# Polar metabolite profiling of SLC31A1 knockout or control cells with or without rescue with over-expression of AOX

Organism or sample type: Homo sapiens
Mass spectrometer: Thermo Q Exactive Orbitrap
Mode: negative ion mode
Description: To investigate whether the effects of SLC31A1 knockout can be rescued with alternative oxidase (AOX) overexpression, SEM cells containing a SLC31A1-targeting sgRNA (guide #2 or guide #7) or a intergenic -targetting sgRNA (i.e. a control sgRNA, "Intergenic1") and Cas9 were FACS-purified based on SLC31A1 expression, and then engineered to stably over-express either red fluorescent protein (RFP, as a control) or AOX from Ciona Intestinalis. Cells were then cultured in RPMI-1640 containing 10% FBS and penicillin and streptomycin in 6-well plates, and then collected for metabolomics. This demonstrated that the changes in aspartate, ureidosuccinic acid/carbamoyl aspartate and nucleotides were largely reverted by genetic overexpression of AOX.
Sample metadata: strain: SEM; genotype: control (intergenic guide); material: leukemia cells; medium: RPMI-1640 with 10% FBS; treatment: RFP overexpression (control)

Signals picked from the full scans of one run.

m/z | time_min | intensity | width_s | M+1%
141.019 | 5.65 | 1.3e6 | 22 | -
102.020 | 5.65 | 1.2e6 | 28 | -
83.014 | 5.65 | 5.9e5 | 9 | -
230.009 | 5.65 | 4.2e5 | 10 | -
261.974 | 5.67 | 1.0e6 | 6 | -
149.998 | 5.67 | 8.2e5 | 12 | -
415.010 | 5.69 | 5.6e5 | 12 | -
137.105 | 5.70 | 1.6e6 | 27 | -
241.974 | 5.70 | 4.6e5 | 4 | -
88.107 | 5.70 | 3.7e5 | 10 | -
228.008 | 5.72 | 5.0e5 | 6 | -
153.946 | 5.72 | 3.7e5 | 7 | -
78.906 | 5.72 | 3.4e5 | 28 | -
234.985 | 5.72 | 2.9e5 | 16 | -
257.946 | 5.74 | 6.8e5 | 19 | -
257.870 | 5.75 | 1.1e6 | 5 | -
175.486 | 5.75 | 4.5e5 | 7 | -
139.030 | 5.75 | 3.5e5 | 7 | -
228.997 | 5.75 | 2.8e5 | 4 | -
76.748 | 5.75 | 2.8e5 | 12 | -
394.897 | 5.77 | 1.5e6 | 6 | -
124.987 | 5.77 | 9.7e5 | 9 | -
201.002 | 5.77 | 5.8e5 | 7 | -
200.013 | 5.77 | 5.1e5 | 16 | -
194.011 | 5.77 | 3.4e5 | 7 | -
306.957 | 5.79 | 5.5e5 | 9 | -
307.015 | 5.79 | 5.5e5 | 10 | -
395.064 | 5.79 | 5.3e5 | 4 | -
145.014 | 5.80 | 1.4e6 | 46 | -
395.173 | 5.82 | 1.5e6 | 22 | -
395.036 | 5.82 | 1.5e6 | 30 | -
85.030 | 5.82 | 1.3e6 | 30 | -
152.985 | 5.82 | 8.2e5 | 18 | -
135.030 | 5.82 | 4.9e5 | 13 | -
307.128 | 5.82 | 4.3e5 | 9 | -
303.957 | 5.84 | 2.3e5 | 7 | -
273.999 | 5.84 | 2.2e5 | 6 | -
108.004 | 5.85 | 6.7e5 | 18 | -
130.023 | 5.85 | 6.3e5 | 15 | -
201.021 | 5.85 | 5.1e5 | 25 | -
